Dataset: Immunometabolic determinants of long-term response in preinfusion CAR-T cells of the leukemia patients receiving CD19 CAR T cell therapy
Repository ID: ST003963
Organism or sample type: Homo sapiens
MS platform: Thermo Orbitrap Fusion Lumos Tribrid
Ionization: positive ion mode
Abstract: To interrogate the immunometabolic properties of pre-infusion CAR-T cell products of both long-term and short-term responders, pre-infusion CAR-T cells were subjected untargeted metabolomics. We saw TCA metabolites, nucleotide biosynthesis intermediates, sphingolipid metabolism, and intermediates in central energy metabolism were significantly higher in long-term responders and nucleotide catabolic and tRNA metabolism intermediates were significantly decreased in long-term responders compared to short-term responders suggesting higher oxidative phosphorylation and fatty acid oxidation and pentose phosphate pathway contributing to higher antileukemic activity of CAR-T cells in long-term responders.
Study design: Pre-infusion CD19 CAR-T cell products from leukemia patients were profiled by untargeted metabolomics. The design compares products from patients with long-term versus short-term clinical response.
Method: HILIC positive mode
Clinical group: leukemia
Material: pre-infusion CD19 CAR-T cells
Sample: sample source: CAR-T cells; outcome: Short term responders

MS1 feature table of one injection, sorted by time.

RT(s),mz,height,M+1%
176,220.1696,1.0e5,-
176,368.1814,8.8e4,-
176,163.0978,6.1e5,-
176,140.0817,6.0e5,-
176,122.0713,5.6e5,-
176,166.0974,1.4e5,-
176,126.1025,1.1e5,-
176,352.1421,1.1e5,-
176,450.1712,1.0e5,-
176,365.1452,9.1e4,-
176,100.0392,8.9e4,-
176,113.0345,8.6e4,-
177,154.1226,1.5e5,-
178,442.2277,1.5e5,-
178,140.1069,1.1e5,-
178,270.2791,9.6e4,-
178,115.0865,1.1e6,-
178,124.0393,1.3e5,-
178,254.1751,1.0e5,-
179,113.1072,7.5e5,-
179,213.1483,9.1e4,-
180,237.1487,1.1e5,-
180,188.1282,1.0e5,-
180,127.0753,8.9e4,-
181,88.0756,9.5e5,-
181,109.0759,3.3e5,-
181,123.0916,2.5e5,-
181,202.2053,1.4e5,-
181,172.0967,1.0e5,-
181,263.0946,9.6e4,-
181,297.1445,9.5e4,-
181,145.0972,2.7e5,-
181,126.1025,1.9e5,-
181,423.2731,1.2e5,-
181,181.1335,8.5e4,-
183,163.0977,7.5e5,-
183,122.0713,6.7e5,-
183,140.0817,6.1e5,-
183,136.0869,3.7e5,-
183,112.0868,3.5e5,-
183,149.0821,3.1e5,-
183,202.1083,2.9e5,-
183,161.0821,2.7e5,-
183,151.0973,2.7e5,-
183,76.0392,2.2e5,-
183,137.0821,2.2e5,-
183,107.0603,2.0e5,-
183,96.0555,2.0e5,-
183,134.0712,1.8e5,-
183,120.0556,1.4e5,-
183,96.0681,1.2e5,-
183,158.0924,1.1e5,-
183,216.1236,1.0e5,-
183,79.0416,9.8e4,-
183,178.2842,2.7e5,-
183,204.1382,1.0e5,-
183,138.0549,9.8e4,-
184,74.0977,1.2e5,-
184,445.2895,1.0e5,-
185,88.0756,9.1e5,-
185,74.0983,1.2e5,-
185,97.0759,1.0e6,-
185,114.0912,7.8e5,-
185,186.2313,1.0e5,-
186,98.0712,1.1e6,-
186,138.0912,6.2e5,-
186,208.0968,8.6e4,-
187,190.1087,1.3e5,-
187,122.1015,9.2e4,-
187,285.2901,1.8e5,-
188,123.0804,7.6e5,-
188,113.1072,6.9e5,-
188,178.1088,9.7e4,-
188,218.0924,9.3e4,-
188,100.0505,9.3e4,-
189,119.0815,1.6e5,-
189,138.1025,1.1e5,-
190,110.0712,5.6e5,-
190,140.0817,4.2e5,-
190,101.0345,2.4e5,-
190,151.1230,1.0e5,-
191,88.0756,8.3e5,-
191,113.1072,6.6e5,-
191,304.1758,9.5e4,-
192,178.2854,5.4e5,-
192,98.9841,9.4e4,-
192,339.3454,8.8e4,-
193,114.0912,6.5e5,10
193,126.0913,9.4e4,-
193,123.0997,6.9e5,-
193,192.1747,2.1e5,-
193,74.0981,1.0e5,-
194,97.0759,9.5e5,-
194,120.0808,7.7e5,-
194,163.0977,2.6e5,-
194,246.1099,1.1e5,-
195,88.0756,7.6e5,-
195,116.0705,2.1e5,-
195,202.2272,1.1e5,-
195,443.2446,1.1e5,-
195,186.2317,9.5e4,-
196,368.1817,9.8e4,-
196,137.0591,9.1e4,-
196,124.0523,5.1e5,-
197,101.0709,7.5e5,-
197,401.3478,9.2e4,-
198,114.0912,7.1e5,-
198,376.2331,9.6e4,-
198,134.0963,9.2e4,-
198,294.2065,8.7e4,-
199,97.0759,8.8e5,-
200,113.1072,5.8e5,-
200,197.1172,9.2e4,-
200,234.1489,1.0e5,-
201,98.0712,1.1e6,-
201,178.2832,3.6e5,-
201,114.0912,6.8e5,-
203,83.0603,1.1e6,-
203,120.0807,9.7e5,-
203,783.5724,5.4e5,-
203,137.1072,2.7e5,-
203,146.1539,2.6e5,-
203,733.5570,2.3e5,-
203,268.2635,2.2e5,-
203,177.1386,1.5e5,-
203,224.1758,1.5e5,-
203,438.3790,1.2e5,-
203,184.1122,1.1e5,-
203,756.5531,9.7e4,-
203,227.1836,9.4e4,-
203,422.1953,9.3e4,-
203,479.2966,9.1e4,-
203,423.2889,9.0e4,-
203,676.5468,8.8e4,-
204,202.0887,9.2e4,-
205,102.1277,3.7e5,-
205,242.1752,8.6e4,-
206,114.0912,6.2e5,-
206,112.0868,1.3e5,-
207,110.0712,3.2e5,-
207,101.0345,1.2e5,-
207,166.0975,8.7e4,-
207,235.1190,1.2e5,-
207,684.2028,1.0e5,-
207,142.0863,9.2e4,-
207,272.1494,9.1e4,-
208,178.2847,3.3e5,-
208,394.1532,8.6e4,-
208,196.1808,9.5e4,-
209,88.0756,9.0e5,-
209,101.0709,8.6e5,-
209,139.1229,7.2e5,-
209,111.0916,6.0e5,-
209,115.1229,3.0e5,-
209,344.2279,1.5e5,-
209,283.1752,1.2e5,-
209,316.1811,1.1e5,-
209,196.1445,1.1e5,-
209,165.1021,8.6e4,-
211,254.0243,9.1e4,-
211,83.0603,1.1e6,-
212,163.0977,1.3e5,-
213,227.0094,9.0e4,-
213,435.2707,8.6e4,-
214,186.2315,9.7e4,-
215,124.0869,3.7e5,-
215,88.0756,9.2e5,-
216,156.1131,7.2e5,9
216,106.0651,1.4e5,-
216,127.0977,1.0e5,-
216,83.0603,8.6e5,-
216,88.0505,5.5e5,-
216,87.0552,4.7e5,-
218,83.0603,9.1e5,-
218,101.0708,7.4e5,-
218,105.0658,1.5e5,-
218,281.0767,1.2e5,-
224,230.0040,8.9e4,-
225,83.0603,9.3e5,-
225,113.1072,4.8e5,-
225,155.9741,1.1e5,-
226,403.4260,1.7e5,-
227,85.0759,4.0e5,-
228,101.0709,8.6e5,-
228,232.9982,1.9e5,-
228,212.9916,8.8e4,-
229,178.2845,3.6e5,-
229,186.2312,9.0e4,-
230,101.0709,1.1e6,-
230,85.0760,1.0e6,-
230,83.0603,9.2e5,-
230,724.5277,6.8e5,48
230,766.5371,3.8e5,41
230,701.5595,3.6e5,30
230,114.1025,3.1e5,-
230,122.0811,3.1e5,-
230,675.5435,2.8e5,57
230,400.3422,2.4e5,-
230,197.1284,2.4e5,-
230,792.5526,2.3e5,-
230,544.3395,1.9e5,-
230,689.5590,1.7e5,-
230,794.5672,1.7e5,-
230,790.5364,1.7e5,-
230,742.5373,1.6e5,-
230,217.1046,1.6e5,-
230,182.1653,1.5e5,-
230,300.2899,1.4e5,-
230,580.3610,1.3e5,-
230,98.9841,1.1e5,-
230,594.3763,1.0e5,-
230,202.1076,8.7e4,-
231,768.5527,6.0e5,45
231,750.5425,5.4e5,43
231,502.2930,4.6e5,33
231,748.5273,2.8e5,41
231,525.3745,2.8e5,-
231,752.5567,2.3e5,-
231,526.2928,2.1e5,-
231,721.5066,2.1e5,-
231,154.9773,1.9e5,-
231,740.5219,1.7e5,-
231,744.5538,1.7e5,59
231,358.2279,1.2e5,-
231,529.3123,8.8e4,-
231,202.2272,1.2e5,-
232,101.0708,6.8e5,-
233,453.3437,1.3e5,-
234,792.5901,1.4e5,-
234,90.0549,9.7e4,-
238,88.0756,6.3e5,-
238,186.2312,8.6e4,-
239,178.2835,4.0e5,-
239,472.4110,9.5e4,-
239,186.2117,9.1e4,-
239,794.6055,4.9e5,-
239,766.5743,4.0e5,52
239,179.0353,1.4e5,-
239,160.1331,1.3e5,-
239,511.3968,1.1e5,-
240,162.0086,1.0e5,-
240,202.2270,9.4e4,-
240,98.0712,9.3e5,-
240,124.0869,4.3e5,-
241,795.6090,2.2e5,-
241,396.9790,1.0e5,-
242,74.0964,1.1e6,-
242,286.0729,3.7e5,-
242,244.1545,8.7e4,-
243,202.2053,1.0e5,-
243,83.0603,7.6e5,-
244,74.0964,1.1e6,-
244,100.0756,7.5e5,-
244,768.5898,4.7e5,45
244,796.6198,2.1e5,54
244,403.4260,2.1e5,-
244,251.1289,1.8e5,-
245,377.2286,8.9e4,-
245,116.1433,9.0e4,-
246,796.5838,1.9e5,-
247,178.2840,4.2e5,-
248,797.5872,1.3e5,-
248,770.6030,1.2e5,55
248,780.5533,2.3e5,56
248,798.5986,1.2e5,-
249,101.0709,8.8e5,-
249,113.1072,5.2e5,-
249,202.2053,9.8e4,-
249,186.2119,9.3e4,-
250,113.1072,5.4e5,-
250,202.0004,1.1e5,-
251,83.0603,8.0e5,-
251,178.2862,2.9e5,-
252,205.0035,1.2e5,-
252,158.9724,1.3e5,-
252,373.9630,9.7e4,-
253,214.9875,5.4e5,-
254,83.0603,7.7e5,-
254,206.9918,2.5e5,-
254,774.5429,2.1e5,-
255,423.2717,1.1e5,-
255,757.5568,1.6e5,-
255,87.3997,9.5e4,-
255,539.1639,8.6e4,-
256,228.0198,7.7e5,-
256,178.2836,4.8e5,-
256,772.5844,2.9e5,60
256,751.5462,3.8e5,-
256,774.5999,3.7e5,45
256,776.5581,2.1e5,50
256,778.5734,1.8e5,-
256,202.0003,1.6e5,-
256,202.2272,1.1e5,-
256,775.5461,9.3e4,-
257,746.6062,6.6e5,39
257,790.6209,2.2e5,-
257,744.5903,1.6e5,54
257,479.2966,8.7e4,-
258,184.0734,2.4e5,-
258,718.5745,2.0e5,48
258,84.5107,1.7e5,-
258,170.1650,1.0e5,-
258,537.8791,9.4e4,-
258,181.0860,9.0e4,-
259,756.5533,3.0e5,-
259,84.5090,3.0e5,-
259,199.9991,2.4e5,-
259,722.5104,1.3e5,-
259,779.5773,9.1e4,-
259,748.5276,4.9e5,47
259,752.5570,3.9e5,49
259,84.6205,1.2e5,-
259,162.9688,1.0e5,-
260,750.5428,9.2e5,-
260,433.2552,8.7e4,-
260,163.9683,5.7e5,-
260,746.5689,4.9e5,48
261,178.2835,4.1e5,-
261,730.5380,1.7e5,-
261,196.0039,1.4e5,-
262,204.9948,4.4e5,-
262,165.9653,3.4e5,-
262,101.0709,5.6e5,-
262,186.9931,1.6e5,-
263,734.5679,1.0e6,40
263,208.9906,1.7e5,-
263,246.1099,9.7e4,-
264,167.9641,2.2e5,-
264,720.5531,1.6e5,61
265,792.5526,3.6e5,60
265,790.5373,2.4e5,46
265,113.1072,6.0e5,-
265,215.2562,9.7e4,-
266,706.5378,7.6e5,44
266,766.5373,6.4e5,44
266,794.5676,2.6e5,57
266,764.5217,2.3e5,-
266,180.9817,1.2e5,-
266,702.5418,1.0e5,-
266,178.9863,2.7e5,-
266,664.5275,1.3e5,-
266,208.0207,9.0e4,-
267,83.0603,8.5e5,-
267,202.2262,1.4e5,-
267,194.0053,1.0e5,-
267,269.2110,8.9e4,-
267,214.2529,6.1e5,-
267,237.1134,2.5e5,-
268,146.1176,4.7e5,-
268,256.2999,4.5e5,28
268,740.5218,2.5e5,59
268,184.0024,2.3e5,-
268,771.5712,1.2e5,-
268,765.5246,1.1e5,-
268,118.0862,5.2e5,-
268,204.2229,1.3e5,-
268,423.2889,1.2e5,-
268,372.2432,9.5e4,-
268,156.9906,8.6e4,-
268,788.5435,8.5e4,-
270,139.9878,7.6e5,-
270,142.1590,6.5e5,-
270,744.5530,4.1e5,46
270,114.0661,3.5e5,-
270,200.2010,3.0e5,-
270,742.5370,2.5e5,47
270,184.2061,1.9e5,-
270,603.5349,9.7e4,-
270,113.1072,6.3e5,-
270,718.5374,1.8e5,39
270,98.0793,1.2e5,-
270,388.2541,1.0e5,-
270,186.2124,1.0e5,-
270,445.2894,9.5e4,-
271,151.9752,1.1e5,-
271,153.1386,1.0e5,-
271,130.1614,9.0e4,-
272,200.2373,3.9e5,15
272,274.2740,2.0e5,-
272,716.5220,1.1e5,47
273,369.3476,9.1e4,-
273,403.4258,6.8e5,29
273,157.1698,1.6e5,-
273,230.2479,1.3e5,-
273,432.2802,9.1e4,-
273,223.9264,9.0e4,-
274,224.1758,1.5e5,-
274,690.4704,1.3e5,-
274,476.3061,9.4e4,-
275,678.4699,3.0e5,37
275,676.4543,1.8e5,-
275,422.2918,1.6e5,-
275,125.1073,6.0e5,-
275,399.3581,1.2e5,-
275,225.9220,1.0e5,-
275,371.1013,9.0e4,-
276,277.1911,3.1e5,-
276,147.1128,3.7e5,-
276,664.4555,1.6e5,30
277,636.4233,4.2e5,33
